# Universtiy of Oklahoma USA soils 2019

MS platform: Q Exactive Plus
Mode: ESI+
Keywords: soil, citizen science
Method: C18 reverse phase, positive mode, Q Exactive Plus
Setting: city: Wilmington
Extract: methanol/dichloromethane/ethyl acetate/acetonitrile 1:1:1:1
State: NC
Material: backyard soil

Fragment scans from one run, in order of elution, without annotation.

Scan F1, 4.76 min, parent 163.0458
strong (>30%): 140.030 163.046
medium (5-30%): 80.946 84.960 105.034 116.966 122.019 138.034 139.982

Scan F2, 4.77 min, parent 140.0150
strong (>30%): 74.097
medium (5-30%): 56.966 114.089 116.966
weak (<5%): 57.935 112.075 116.973

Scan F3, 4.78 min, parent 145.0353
strong (>30%): 122.019
medium (5-30%): 78.998 97.008 145.035
weak (<5%): 60.987 104.009 121.966

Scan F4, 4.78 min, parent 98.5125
strong (>30%): 56.966
weak (<5%): 70.066

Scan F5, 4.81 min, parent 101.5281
strong (>30%): 56.965 79.018
medium (5-30%): 70.013 88.024

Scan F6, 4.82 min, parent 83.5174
strong (>30%): 56.050
medium (5-30%): 56.772 81.538

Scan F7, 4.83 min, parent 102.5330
strong (>30%): 56.965 79.018
medium (5-30%): 70.013 88.024

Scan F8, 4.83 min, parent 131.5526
strong (>30%): 86.097 99.004 122.019
medium (5-30%): 78.998 80.993 97.008
weak (<5%): 60.987 69.070 104.009 120.024

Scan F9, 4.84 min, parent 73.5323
strong (>30%): 56.050 57.034
medium (5-30%): 64.538

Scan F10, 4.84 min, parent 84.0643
strong (>30%): 56.050

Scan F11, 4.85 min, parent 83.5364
strong (>30%): 56.050
medium (5-30%): 56.160 73.034 78.841

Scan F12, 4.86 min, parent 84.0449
strong (>30%): 84.045
medium (5-30%): 56.050

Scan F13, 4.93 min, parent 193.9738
strong (>30%): 135.044
medium (5-30%): 58.066 107.049
weak (<5%): 176.070

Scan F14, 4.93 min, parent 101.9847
strong (>30%): 56.965 79.018
medium (5-30%): 70.013 88.024

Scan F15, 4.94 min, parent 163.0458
strong (>30%): 140.030 163.046
medium (5-30%): 80.946 84.960 105.033 116.966 122.019 138.034 139.982

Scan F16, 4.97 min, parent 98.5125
strong (>30%): 56.965
weak (<5%): 70.066

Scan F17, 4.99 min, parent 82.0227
strong (>30%): 56.965
weak (<5%): 78.953 79.019

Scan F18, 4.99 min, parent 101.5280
strong (>30%): 56.965 79.018
medium (5-30%): 70.013 88.024
weak (<5%): 59.061

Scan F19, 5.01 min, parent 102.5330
strong (>30%): 56.965 79.018
medium (5-30%): 70.013 88.024
weak (<5%): 70.898

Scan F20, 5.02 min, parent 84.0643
strong (>30%): 56.050

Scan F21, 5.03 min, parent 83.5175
strong (>30%): 56.050
medium (5-30%): 62.265

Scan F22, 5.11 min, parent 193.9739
strong (>30%): 135.044
medium (5-30%): 58.066 107.049
weak (<5%): 170.957

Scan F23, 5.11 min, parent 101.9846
strong (>30%): 56.965 79.018
medium (5-30%): 70.013 88.023

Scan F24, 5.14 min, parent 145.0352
strong (>30%): 122.019
medium (5-30%): 78.997 97.008 121.966 145.035
weak (<5%): 60.987 84.960 104.009

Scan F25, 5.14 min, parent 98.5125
strong (>30%): 56.965
weak (<5%): 70.066

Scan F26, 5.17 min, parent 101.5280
strong (>30%): 56.965 79.018
medium (5-30%): 70.013 88.024
weak (<5%): 59.061

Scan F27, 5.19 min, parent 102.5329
strong (>30%): 56.965 79.018
medium (5-30%): 70.013 88.023

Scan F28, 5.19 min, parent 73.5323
strong (>30%): 56.050
medium (5-30%): 55.055 57.034 57.921 70.755 70.758

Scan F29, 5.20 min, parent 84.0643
strong (>30%): 56.050

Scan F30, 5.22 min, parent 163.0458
strong (>30%): 140.030 163.046
medium (5-30%): 80.945 84.960 105.034 116.966 122.019 138.034 139.982

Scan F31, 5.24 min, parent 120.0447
strong (>30%): 102.092
medium (5-30%): 59.074 68.003 74.061 93.131 120.045

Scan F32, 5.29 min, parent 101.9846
strong (>30%): 56.965 79.018
medium (5-30%): 70.013 88.024

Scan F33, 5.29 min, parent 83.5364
strong (>30%): 56.050
medium (5-30%): 53.404 57.774 58.775 58.820 58.919 63.516

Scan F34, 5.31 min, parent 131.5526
strong (>30%): 86.097 99.004 122.019
medium (5-30%): 97.008
weak (<5%): 60.987 69.070 78.998 80.993 104.009 120.024

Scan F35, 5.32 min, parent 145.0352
strong (>30%): 122.019
medium (5-30%): 78.998 97.008 121.966 145.035
weak (<5%): 60.987 62.930 84.960 104.009 140.029

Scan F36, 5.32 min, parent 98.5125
strong (>30%): 56.965

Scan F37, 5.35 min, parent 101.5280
strong (>30%): 56.965 79.018
medium (5-30%): 70.013 88.023
weak (<5%): 59.061

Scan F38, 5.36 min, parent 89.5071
strong (>30%): 61.029 72.045 72.081
medium (5-30%): 76.321

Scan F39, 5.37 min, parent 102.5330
strong (>30%): 56.965 79.018
medium (5-30%): 70.013 88.024

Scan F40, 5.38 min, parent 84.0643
strong (>30%): 56.050

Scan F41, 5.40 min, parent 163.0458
strong (>30%): 140.030 163.046
medium (5-30%): 80.945 116.966 122.019 138.034 139.982
weak (<5%): 84.960 105.034

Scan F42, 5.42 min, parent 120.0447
strong (>30%): 102.092
medium (5-30%): 74.060 120.044
weak (<5%): 59.073

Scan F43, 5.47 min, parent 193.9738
strong (>30%): 135.044
medium (5-30%): 58.066 107.049
weak (<5%): 56.965 57.071 152.947 170.958 176.071

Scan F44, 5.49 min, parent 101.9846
strong (>30%): 56.965 79.018
medium (5-30%): 70.013 88.024

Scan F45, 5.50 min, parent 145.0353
strong (>30%): 122.019
medium (5-30%): 78.998 97.008 121.966 145.035
weak (<5%): 60.987 62.930 104.009 140.030

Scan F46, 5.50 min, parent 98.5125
strong (>30%): 56.965
weak (<5%): 70.066 70.940

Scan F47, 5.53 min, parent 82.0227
strong (>30%): 56.965
medium (5-30%): 67.510 70.756 70.759 79.018
weak (<5%): 60.371

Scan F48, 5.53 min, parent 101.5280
strong (>30%): 56.965 79.018
medium (5-30%): 70.013 88.024
weak (<5%): 59.061

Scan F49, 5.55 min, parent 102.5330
strong (>30%): 56.965 79.018
medium (5-30%): 70.013 88.023

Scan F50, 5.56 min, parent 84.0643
strong (>30%): 56.050

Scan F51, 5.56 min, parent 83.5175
strong (>30%): 56.050 61.885 71.072 71.076

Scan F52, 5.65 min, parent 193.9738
strong (>30%): 135.044
medium (5-30%): 58.066 107.049
weak (<5%): 56.965 152.947 170.958

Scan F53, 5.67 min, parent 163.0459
strong (>30%): 140.030 163.046
medium (5-30%): 84.960 105.034 116.966 122.019 138.034 139.982
weak (<5%): 80.946

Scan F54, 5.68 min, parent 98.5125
strong (>30%): 56.965
weak (<5%): 70.066

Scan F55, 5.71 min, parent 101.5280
strong (>30%): 56.965 79.018
medium (5-30%): 70.013 88.024
weak (<5%): 59.061

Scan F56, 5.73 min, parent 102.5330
strong (>30%): 56.965 79.018
medium (5-30%): 70.013 88.023

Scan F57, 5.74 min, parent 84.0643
strong (>30%): 56.050
weak (<5%): 52.917

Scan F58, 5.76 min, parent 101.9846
strong (>30%): 56.965 79.018
medium (5-30%): 70.013 88.023

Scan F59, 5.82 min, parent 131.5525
strong (>30%): 86.097 99.004 122.019
medium (5-30%): 97.008
weak (<5%): 69.070 78.997 80.993 104.009

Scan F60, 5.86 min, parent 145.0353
strong (>30%): 122.019
medium (5-30%): 78.998 97.008 121.966 145.035
weak (<5%): 60.987 62.930 84.960 104.009

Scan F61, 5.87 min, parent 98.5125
strong (>30%): 56.965
weak (<5%): 57.045

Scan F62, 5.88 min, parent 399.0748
strong (>30%): 105.034 149.060 197.012 399.074
medium (5-30%): 56.965 84.960 179.001 215.022 220.028 267.054 371.079
weak (<5%): 95.049 160.991

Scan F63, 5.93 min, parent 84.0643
strong (>30%): 56.050
weak (<5%): 67.055

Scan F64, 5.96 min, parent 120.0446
strong (>30%): 102.092
medium (5-30%): 56.050 92.050 120.045
weak (<5%): 53.003

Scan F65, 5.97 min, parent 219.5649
strong (>30%): 105.034
medium (5-30%): 53.039 56.965 95.049 106.037 163.028 179.001 197.012 215.022
weak (<5%): 119.002

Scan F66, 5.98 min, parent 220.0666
strong (>30%): 105.034
medium (5-30%): 56.965 95.049 106.037 163.027 179.001 197.012 215.023
weak (<5%): 53.039 201.005

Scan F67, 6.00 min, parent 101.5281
strong (>30%): 56.965 79.018
medium (5-30%): 70.013 88.024
weak (<5%): 59.061

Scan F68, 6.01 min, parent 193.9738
strong (>30%): 135.044
medium (5-30%): 58.066 107.049
weak (<5%): 170.958

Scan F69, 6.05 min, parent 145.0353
strong (>30%): 122.019
medium (5-30%): 62.930 78.998 97.008 121.966 145.035
weak (<5%): 60.987 84.960 104.009 120.023 140.030

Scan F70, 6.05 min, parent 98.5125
strong (>30%): 56.965
weak (<5%): 70.005

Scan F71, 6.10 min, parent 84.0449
strong (>30%): 84.045
medium (5-30%): 56.050

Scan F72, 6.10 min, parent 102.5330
strong (>30%): 56.965 79.018
medium (5-30%): 70.013 88.024

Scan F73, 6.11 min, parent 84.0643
strong (>30%): 56.050

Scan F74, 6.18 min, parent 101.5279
strong (>30%): 56.965 79.018
medium (5-30%): 70.013 88.024
weak (<5%): 59.061
